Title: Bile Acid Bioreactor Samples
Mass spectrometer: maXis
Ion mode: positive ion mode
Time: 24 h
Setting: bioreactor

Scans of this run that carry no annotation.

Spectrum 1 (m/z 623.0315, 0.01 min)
strong (>30%): 477.9899 540.0052 558.0172 623.0314
medium (5-30%): 289.9438 331.9557 351.9605 393.9704 413.9739 415.9731 455.9872 475.9942 478.9902 541.0093

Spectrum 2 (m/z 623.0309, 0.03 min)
strong (>30%): 477.9906 540.0061 623.0308
medium (5-30%): 289.9440 331.9534 351.9611 393.9702 413.9779 415.9732 455.9893 457.9830 475.9936 541.0093 558.0170

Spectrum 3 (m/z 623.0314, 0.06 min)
strong (>30%): 477.9895 540.0058 623.0316
medium (5-30%): 289.9439 331.9544 351.9594 393.9720 413.9754 415.9725 455.9872 457.9869 475.9935 541.0131 558.0165

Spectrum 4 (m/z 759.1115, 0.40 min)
strong (>30%): 121.0644 622.0289
medium (5-30%): 122.0677 138.0929 623.0321
weak (<5%): 624.0293

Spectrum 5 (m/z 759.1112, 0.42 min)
strong (>30%): 121.0648 622.0297
medium (5-30%): 122.0664 138.0911 623.0287

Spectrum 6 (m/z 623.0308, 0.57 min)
strong (>30%): 477.9896 540.0070 558.0160 623.0309
medium (5-30%): 331.9529 351.9610 393.9704 413.9777 415.9722 455.9880 457.9837 475.9943 541.0095
weak (<5%): 289.9433

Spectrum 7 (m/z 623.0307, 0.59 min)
strong (>30%): 477.9887 540.0060 558.0168 623.0315
medium (5-30%): 331.9525 351.9616 393.9691 413.9771 415.9736 455.9887 457.9830 475.9945 541.0092
weak (<5%): 289.9432

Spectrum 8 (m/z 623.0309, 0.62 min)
strong (>30%): 540.0054 623.0317
medium (5-30%): 331.9545 393.9710 413.9763 415.9733 455.9868 475.9907 477.9892 541.0059 558.0170
weak (<5%): 351.9604 457.9851

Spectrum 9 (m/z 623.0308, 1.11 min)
strong (>30%): 477.9890 540.0047 623.0308
medium (5-30%): 331.9545 351.9604 393.9687 413.9764 415.9727 455.9862 475.9933 541.0054 558.0145
weak (<5%): 291.9383 457.9837

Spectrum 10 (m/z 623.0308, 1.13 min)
strong (>30%): 477.9893 540.0060 558.0177 623.0315
medium (5-30%): 331.9544 351.9603 393.9709 413.9780 415.9728 455.9869 457.9827 475.9941 541.0080
weak (<5%): 395.9662

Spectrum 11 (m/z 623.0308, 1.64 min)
strong (>30%): 477.9890 540.0060 558.0183 623.0317
medium (5-30%): 287.9466 289.9423 331.9549 351.9597 393.9716 413.9765 415.9729 455.9872 475.9932 541.0059

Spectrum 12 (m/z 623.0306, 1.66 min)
strong (>30%): 477.9901 540.0059 558.0170 623.0325
medium (5-30%): 331.9520 351.9615 393.9705 413.9778 415.9719 455.9865 457.9845 475.9926 478.9920 541.0074

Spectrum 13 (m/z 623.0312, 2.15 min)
strong (>30%): 477.9895 540.0053 558.0153 623.0310
medium (5-30%): 289.9451 331.9516 351.9593 393.9693 413.9778 415.9731 455.9897 475.9924 541.0089
weak (<5%): 457.9860

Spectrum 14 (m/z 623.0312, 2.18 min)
strong (>30%): 477.9893 540.0054 558.0162 623.0318
medium (5-30%): 331.9518 351.9596 353.9605 393.9719 413.9778 415.9710 455.9874 475.9929 541.0049
weak (<5%): 289.9445

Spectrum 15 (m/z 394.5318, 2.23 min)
strong (>30%): 110.0709 148.0581 223.1562 251.1500 361.1970
medium (5-30%): 86.0931 102.0542 130.0486 167.0829 178.1327 187.1068 226.1218 245.0773 368.2163

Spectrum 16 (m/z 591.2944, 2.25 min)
strong (>30%): 223.1566 332.1434
medium (5-30%): 110.0703 167.0829 185.0289 185.0909 187.1080 203.1033 235.0935 251.1505 311.2131 333.1505 468.2368 591.2916

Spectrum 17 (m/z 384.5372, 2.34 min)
strong (>30%): 110.0712 155.0929 183.1492 266.1242 286.1793
medium (5-30%): 84.0429 101.0710 207.1234 211.1454 217.1203 235.1195 249.0991 259.1355 363.1806

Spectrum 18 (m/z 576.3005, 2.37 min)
strong (>30%): 314.1703
medium (5-30%): 110.0707 213.1261 217.1195 235.1199 245.1281 266.1244 315.1753 363.1812 428.2132 573.3133 576.2977
weak (<5%): 195.1151 316.1754

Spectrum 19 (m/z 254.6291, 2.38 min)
strong (>30%): 210.0581
medium (5-30%): 84.0433 95.0589 110.0729 120.0815 125.0704 132.0671 164.0545 165.0606 182.1275 205.0947 211.0639 227.1151 229.1221

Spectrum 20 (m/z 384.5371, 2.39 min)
strong (>30%): 101.0715 110.0711 155.0931 183.1485 217.1167 235.1196 266.1249 363.1760
medium (5-30%): 207.1235 211.1438 249.0992 259.1347 286.1762 296.1572

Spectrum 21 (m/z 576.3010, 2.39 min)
strong (>30%): 314.1714
medium (5-30%): 110.0710 217.1215 235.1177 266.1248 315.1751 363.1756 428.2125 573.3123 576.3004
weak (<5%): 245.1273 249.0965 331.1608 500.2427

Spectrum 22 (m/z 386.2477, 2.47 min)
strong (>30%): 110.0722
medium (5-30%): 84.0447 155.0924 156.0968 166.0622 181.0974 183.1481 184.1531 207.1253 208.1036 217.1150 235.1205 249.0985 266.1253

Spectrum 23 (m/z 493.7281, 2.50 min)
strong (>30%): 229.1546
medium (5-30%): 129.0664 183.1495 217.1280 230.1125 230.1605 240.0988 241.0907 244.0938 258.1087 339.2045 355.1199 372.1520 483.1831

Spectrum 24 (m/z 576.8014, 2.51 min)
strong (>30%): 217.1185 245.1278 314.1708
medium (5-30%): 126.0544 218.1293 229.1535 249.0999 266.1191 315.1717 331.1585 376.1918 428.2137 429.2115 575.2805

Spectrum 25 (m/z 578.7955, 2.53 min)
strong (>30%): 217.1199 314.1719
medium (5-30%): 199.1090 218.1224 227.1140 278.1253 315.1743 350.1406 354.1775 376.1878 573.3250 576.2908
weak (<5%): 331.1634 350.1994

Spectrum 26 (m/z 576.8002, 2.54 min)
strong (>30%): 217.1190 314.1712
medium (5-30%): 120.0809 199.1093 218.1200 226.1194 245.1287 246.1328 315.1770 331.1608 428.2158 429.2170 469.2090 575.2872

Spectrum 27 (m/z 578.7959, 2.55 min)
strong (>30%): 217.1189
medium (5-30%): 218.1215 314.1715 578.7966
weak (<5%): 101.0700 226.1201 235.1163 245.1254 354.1852 428.2113 429.2169 469.1960 576.2804 577.2904

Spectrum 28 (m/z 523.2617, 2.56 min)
strong (>30%): 217.1185 314.1708
medium (5-30%): 110.0704 183.1479 202.0802 218.1217 227.1137 235.1057 244.1354 245.1277 315.1682 341.1035 341.2057 463.2215

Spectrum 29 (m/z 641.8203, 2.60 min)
strong (>30%): 314.1723 315.1747
medium (5-30%): 217.1191 235.1149 241.1082 244.1296 269.1087 296.1625 363.1755 397.1585 641.8196
weak (<5%): 147.0807 397.1985 398.1607

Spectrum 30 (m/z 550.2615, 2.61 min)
strong (>30%): 110.0723 227.1143
medium (5-30%): 147.0759 173.1323 183.0730 193.0587 201.1222 209.1038 217.0860 228.1136 234.1046 372.1745 415.2074 532.2517

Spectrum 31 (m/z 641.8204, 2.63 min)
strong (>30%): 217.1179 314.1725
medium (5-30%): 144.0706 203.1041 213.1244 217.0775 230.1186 241.1128 269.1125 297.1978 315.1744 327.1682 397.1689 641.8251

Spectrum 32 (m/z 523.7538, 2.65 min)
strong (>30%): 217.1191
medium (5-30%): 133.0610 201.1224 218.1203 229.1221 244.0921 244.1308 245.1137 314.1715
weak (<5%): 86.0948 216.0961 219.1264 259.0967 443.2101

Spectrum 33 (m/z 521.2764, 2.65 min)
strong (>30%): 217.1175
medium (5-30%): 133.0616 199.1065 201.1257 218.1224 229.1187 231.0953 244.0926 245.1136 314.1703 443.2141
weak (<5%): 84.0812 230.1145 246.1168

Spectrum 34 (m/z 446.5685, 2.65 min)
strong (>30%): 213.1243 279.1353
medium (5-30%): 110.0706 128.1062 143.1175 167.1153 185.1271 195.1105 211.1465 214.1227 235.1183 266.1180 296.1634 385.1431

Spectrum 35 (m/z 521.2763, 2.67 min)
strong (>30%): 217.1184 245.1135
medium (5-30%): 129.1006 199.1099 201.1237 218.1207 229.1181 244.0909 244.1280 259.0939 314.1720 358.1635 359.1221 443.2126

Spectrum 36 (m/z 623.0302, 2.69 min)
strong (>30%): 477.9898 540.0071 558.0181 623.0337
medium (5-30%): 289.9409 331.9566 351.9653 393.9706 413.9784 415.9716 455.9888 457.9862 475.9933 541.0090

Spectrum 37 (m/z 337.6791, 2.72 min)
strong (>30%): 130.0490 143.1182 147.0770 227.1019 233.1279 244.1290
medium (5-30%): 115.0883 136.0752 144.1194 171.1119 228.1065 234.1306 245.1314 261.1207

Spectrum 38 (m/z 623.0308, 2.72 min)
strong (>30%): 477.9892 540.0068 623.0322
medium (5-30%): 289.9422 331.9518 351.9579 393.9739 413.9761 415.9684 455.9905 475.9910 541.0054 558.0149
weak (<5%): 478.9855

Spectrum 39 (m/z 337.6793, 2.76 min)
strong (>30%): 130.0497 143.1181 147.0758 233.1289 244.1297
medium (5-30%): 136.0739 144.1207 171.1128 227.1021 228.1049 234.1313 245.1308 261.1222
weak (<5%): 84.0446

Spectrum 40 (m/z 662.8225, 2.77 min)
strong (>30%): 203.1033
medium (5-30%): 136.0771 231.0992 244.1278 245.0749 253.1297 268.1612 300.1539 314.1671 385.2458 435.2190 463.2164 610.3406 662.8221

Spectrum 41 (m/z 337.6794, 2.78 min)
strong (>30%): 130.0497 143.1172 147.0772 233.1272 244.1299
medium (5-30%): 136.0747 144.1220 148.0790 171.1137 227.1035 234.1305 245.1329 261.1233 261.1579

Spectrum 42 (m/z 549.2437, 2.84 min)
strong (>30%): 229.1544 244.1295
medium (5-30%): 147.0756 183.1497 211.1445 227.1040 230.1583 241.0822 244.0928 310.2100 343.1974 369.1392
weak (<5%): 215.1382 440.2554

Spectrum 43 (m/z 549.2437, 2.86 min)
strong (>30%): 229.1533 244.1290
medium (5-30%): 183.1481 211.1444 215.1373 217.1244 244.0939 245.0768 261.1240 343.1975 369.1382 463.2563 475.2520 493.2623

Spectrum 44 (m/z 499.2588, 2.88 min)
strong (>30%): 217.1183 314.1719 474.2116
medium (5-30%): 191.0808 199.1074 218.1197 266.1238 296.1610 315.1769 346.1514 363.1787 364.1812 446.2137 475.2135

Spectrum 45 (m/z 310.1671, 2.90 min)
strong (>30%): 147.1126 217.1335 244.1658
medium (5-30%): 84.0805 104.0530 120.0804 129.1023 130.0864 181.0973 218.1364 226.1550 245.1288 245.1685 300.1704

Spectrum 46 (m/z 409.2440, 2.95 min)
strong (>30%): 139.1233
medium (5-30%): 83.0599 153.1028 167.1168 169.1318 180.1025 181.0958 183.1507 195.1151 199.1085 215.1411 216.1227 217.1221 311.1964

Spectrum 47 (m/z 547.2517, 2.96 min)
strong (>30%): 183.1484 215.1376 233.1300 261.1229
medium (5-30%): 116.0709 171.0740 184.1504 195.1157 197.0963 211.1441 234.1322 262.1237 279.1308 300.1887

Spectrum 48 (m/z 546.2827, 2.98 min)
strong (>30%): 143.1182 183.1499 215.1396 233.1283 261.1229
medium (5-30%): 116.0686 136.0767 171.0759 197.0948 211.1454 219.0775 234.1318 279.1339 300.1909

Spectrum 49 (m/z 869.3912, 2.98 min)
strong (>30%): 324.1555 522.2191 635.3051 670.3395
medium (5-30%): 195.1109 216.0997 296.1266 296.1658 437.2341 494.2277 523.2299 636.3098 671.3290 851.3915

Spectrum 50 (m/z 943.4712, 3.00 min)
strong (>30%): 397.2087 496.2821 730.3605 731.3669 943.4764
medium (5-30%): 230.1143 284.1231 398.2104 610.3184 611.3141 625.3141 709.3891 710.3992 732.3708

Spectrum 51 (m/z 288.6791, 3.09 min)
strong (>30%): 110.0720 178.1345 223.1552
medium (5-30%): 111.0737 116.0706 127.0861 179.1309 206.1246 224.1600 251.1483 252.1558
weak (<5%): 84.0800 86.0987 117.0733

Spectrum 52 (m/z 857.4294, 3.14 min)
strong (>30%): 284.1234 643.3326 644.3310
medium (5-30%): 229.1529 230.1157 285.1285 314.1674 397.2108 398.2108 496.2773 610.3168 611.2968 710.3782 857.4319

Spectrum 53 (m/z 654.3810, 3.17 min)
strong (>30%): 244.1313 245.1132 427.2552
medium (5-30%): 169.1334 197.1291 200.1389 211.1440 213.1602 228.1354 263.1373 310.2125 330.2026 428.2547 441.2339

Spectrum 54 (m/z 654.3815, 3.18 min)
strong (>30%): 245.1135 427.2540 428.2584
medium (5-30%): 169.1350 183.1506 197.1287 200.1389 211.1439 228.1349 229.1579 244.1305 263.1370 314.1726 330.2054

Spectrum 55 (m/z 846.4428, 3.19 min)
strong (>30%): 230.1148 563.3068
medium (5-30%): 231.1143 329.1837 434.2291 446.2346 464.2352 465.2412 528.2862 533.2976 534.3013 564.3093 581.3107 599.3342

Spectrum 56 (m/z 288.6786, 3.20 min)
strong (>30%): 110.0711 178.1340 223.1555
medium (5-30%): 111.0742 116.0706 179.1382 224.1586 251.1499
weak (<5%): 93.0452 95.0601 138.0666 183.1501 206.1284 252.1544

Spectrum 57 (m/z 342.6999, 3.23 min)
strong (>30%): 213.0867 215.1392 243.1339
medium (5-30%): 86.0956 133.0600 183.1479 185.1666 197.1268 216.1420 230.1146 244.1376
weak (<5%): 102.0543 211.1414 229.1531

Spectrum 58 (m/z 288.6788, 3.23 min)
strong (>30%): 110.0706 178.1344 223.1554
medium (5-30%): 111.0744 116.0705 138.0659 206.1274 224.1585 251.1501
weak (<5%): 93.0443 179.1375 181.1091 183.1496 252.1531

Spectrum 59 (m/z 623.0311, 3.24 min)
strong (>30%): 477.9878 540.0059 558.0161 623.0322
medium (5-30%): 289.9432 331.9553 393.9698 413.9776 415.9724 455.9882 457.9845 475.9957 478.9861 541.0108

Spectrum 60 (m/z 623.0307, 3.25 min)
strong (>30%): 477.9903 540.0065 623.0323
medium (5-30%): 290.9286 331.9521 351.9596 393.9716 413.9788 415.9738 455.9863 457.9845 475.9952 541.0112 558.0161

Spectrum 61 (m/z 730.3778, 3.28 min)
strong (>30%): 245.1183 284.1247 397.2064 486.2695 489.2355 514.2825
medium (5-30%): 184.0804 217.1360 218.1352 230.1159 246.1182 358.2126 369.2062 375.2375

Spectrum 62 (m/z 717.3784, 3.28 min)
strong (>30%): 197.1285 227.1038 245.1147 326.1724 441.2330
medium (5-30%): 185.0955 186.1227 195.1132 229.1566 230.1105 244.1289 277.1565 341.1810 372.1565

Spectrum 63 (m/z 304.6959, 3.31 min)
strong (>30%): 146.0267
medium (5-30%): 84.0472 86.1012 100.0204 101.0173 104.9969 129.1109 133.0836 133.1017 136.0857 167.1201 206.0920 245.1351 259.1175

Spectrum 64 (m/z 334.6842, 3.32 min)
strong (>30%): 156.1016 167.0816 201.1239 212.1031 229.1544
medium (5-30%): 86.0966 125.0705 141.1012 184.1073 195.0762 202.1255 239.1406 267.1351 309.1460

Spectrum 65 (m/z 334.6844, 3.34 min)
strong (>30%): 156.1011 167.0815 184.1085 201.1236 212.1028 229.1546
medium (5-30%): 86.0975 141.1043 183.1109 195.0757 202.1243 230.1578 264.1353 309.1463

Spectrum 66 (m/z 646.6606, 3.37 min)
strong (>30%): 230.1132 428.2164
medium (5-30%): 126.0534 266.1273 323.1704 331.1661 343.1980 399.1989 411.1809 429.2200 447.2315 526.2693 644.0026 644.3172

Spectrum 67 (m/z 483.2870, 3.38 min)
strong (>30%): 215.1400
medium (5-30%): 183.1500 211.1420 216.1441 308.1977 316.1913
weak (<5%): 129.1032 167.1193 169.1351 195.0729 199.1065 244.1274 409.2445 440.2495

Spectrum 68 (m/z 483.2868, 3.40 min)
strong (>30%): 215.1379
medium (5-30%): 183.1515 211.1454 216.1432 244.1265 308.2009 409.2505
weak (<5%): 86.0952 101.0700 147.0817 169.1326 195.1120 316.1953 391.2309

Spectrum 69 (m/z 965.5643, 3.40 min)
strong (>30%): 965.5663
medium (5-30%): 215.1368 230.1125 244.1191 308.1961 314.1733 421.2795 428.2174 439.2984 650.3799 733.4034 751.4324 752.4340 755.4532

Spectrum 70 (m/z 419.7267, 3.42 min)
strong (>30%): 155.0813 183.1491 230.1135 245.1284 337.2232
medium (5-30%): 213.0867 217.1339 231.1131 240.1712 252.1356 253.1380 338.2262 365.2176 399.2010

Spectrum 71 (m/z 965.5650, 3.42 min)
strong (>30%): 751.4379 965.5739
medium (5-30%): 211.1469 215.1351 217.1304 230.1184 244.1294 341.1807 439.2908 522.3310 651.3831 714.3755 752.4394 876.6784

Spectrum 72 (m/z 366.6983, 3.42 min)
strong (>30%): 167.0818 217.1343 244.1655
medium (5-30%): 104.0540 120.0815 129.1026 147.1128 168.0849 215.0836 226.1555 227.1577 238.1288 245.1275 245.1686

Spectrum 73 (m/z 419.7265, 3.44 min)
strong (>30%): 155.0821 183.1496 217.1348 230.1136 245.1270 337.2235
medium (5-30%): 127.0863 213.0865 231.1199 240.1732 252.1327 338.2239 365.2156 399.2024

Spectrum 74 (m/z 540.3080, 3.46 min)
strong (>30%): 200.1395 215.1391
medium (5-30%): 155.1192 183.1125 201.1438 216.1414 228.1332 308.1960 316.1855 409.2448 537.3038
weak (<5%): 86.0955 141.1026 195.1121

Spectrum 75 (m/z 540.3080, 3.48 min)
strong (>30%): 200.1397 215.1393
medium (5-30%): 155.1187 183.1115 201.1404 216.1408 228.1340 308.1970 316.1865 391.2342 409.2447 537.3016
weak (<5%): 211.1433 230.1153

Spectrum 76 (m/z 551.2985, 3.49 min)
strong (>30%): 200.1398 215.1391 326.2076
medium (5-30%): 155.1170 201.1249 201.1415 216.1400 227.1250 228.1349 229.1541 244.1295 325.1821 327.2122 437.7319

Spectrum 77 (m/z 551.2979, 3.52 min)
strong (>30%): 215.1394 326.2077
medium (5-30%): 200.1397 201.1254 211.1431 213.1206 216.1443 228.1334 229.1539 247.1104 327.2119 409.2401
weak (<5%): 173.1350 437.7357

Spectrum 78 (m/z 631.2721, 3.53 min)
strong (>30%): 229.0967
medium (5-30%): 147.0746 183.1468 184.0763 188.0712 211.1431 212.1003 215.1414 230.1015 241.0819 244.1308 258.1085 276.1198 283.1476

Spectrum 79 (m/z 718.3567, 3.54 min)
strong (>30%): 244.1269 341.1788
medium (5-30%): 120.0635 147.0755 186.1195 203.1219 211.1397 217.1350 230.1072 245.1257 326.2129 488.2439 489.2602 716.3776

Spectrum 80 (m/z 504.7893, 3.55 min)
strong (>30%): 230.1137
medium (5-30%): 136.0768 169.1345 197.1279 213.0864 215.1413 226.1183 231.1175 325.1861 339.2048 438.2715 468.2445
weak (<5%): 229.1552 292.1281

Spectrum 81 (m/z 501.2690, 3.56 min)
strong (>30%): 155.0813 215.1395 230.1113 272.1641
medium (5-30%): 127.0846 136.0765 169.1341 181.0962 197.1294 216.1466 273.1665 292.1331 293.1333 421.1822

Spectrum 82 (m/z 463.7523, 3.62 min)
strong (>30%): 245.1153
medium (5-30%): 169.1337 197.1274 199.1094 208.1093 209.0931 217.1321 246.1251 294.1818 342.1906 358.2139 427.2776 441.2458 455.2652

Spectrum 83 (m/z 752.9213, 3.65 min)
strong (>30%): 215.1386 653.3633 751.3654
medium (5-30%): 226.1171 230.1152 316.1852 340.1611 453.2449 489.2340 625.3672 635.3501 636.3423 638.3470 654.3630

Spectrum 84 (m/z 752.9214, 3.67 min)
strong (>30%): 215.1390 653.3610
medium (5-30%): 216.1436 230.1125 316.1842 340.1605 344.1814 453.2462 489.2359 635.3496 636.3365 638.3429 654.3606 751.3604

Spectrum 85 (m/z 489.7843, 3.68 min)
strong (>30%): 173.1267 229.1559 326.2085 340.1582
medium (5-30%): 84.0424 213.1300 226.1187 230.1567 245.1316 327.2080 328.2131 357.1883 425.2563 453.2427

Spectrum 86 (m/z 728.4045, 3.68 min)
strong (>30%): 230.1144 285.1439
medium (5-30%): 183.1493 229.1533 231.1190 243.1329 245.1308 286.1503 326.2206 329.1828 339.1998 398.2316 428.2175 728.4133

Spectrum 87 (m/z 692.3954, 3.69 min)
strong (>30%): 215.1392 229.1553 272.1611 393.2505
medium (5-30%): 86.0965 155.0803 209.0914 216.1423 244.1276 280.1648 308.1599 385.2470 421.2456 478.2643

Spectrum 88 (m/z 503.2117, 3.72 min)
strong (>30%): 184.0751 229.0974
medium (5-30%): 130.0655 136.0789 146.0580 155.0838 173.1275 183.0893 183.1483 188.0701 213.0884 215.1376 230.1043 337.2252

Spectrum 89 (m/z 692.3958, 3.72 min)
strong (>30%): 215.1415 229.1554 244.1292 251.1482 272.1589 280.1673
medium (5-30%): 147.0775 213.1230 217.1317 223.1543 364.2325 393.2487 421.2426 689.4362

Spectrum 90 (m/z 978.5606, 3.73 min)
strong (>30%): 326.2059 653.3636 978.5661
medium (5-30%): 229.1558 327.2184 453.2462 530.2914 567.2657 635.3610 654.3633 778.4438 975.4526 975.4925 976.4832

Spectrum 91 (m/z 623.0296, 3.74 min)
strong (>30%): 477.9881 540.0063 623.0317
medium (5-30%): 217.1330 245.1294 263.1390 331.9546 393.9700 413.9758 415.9715 455.9862 475.9956 541.0073 558.0162
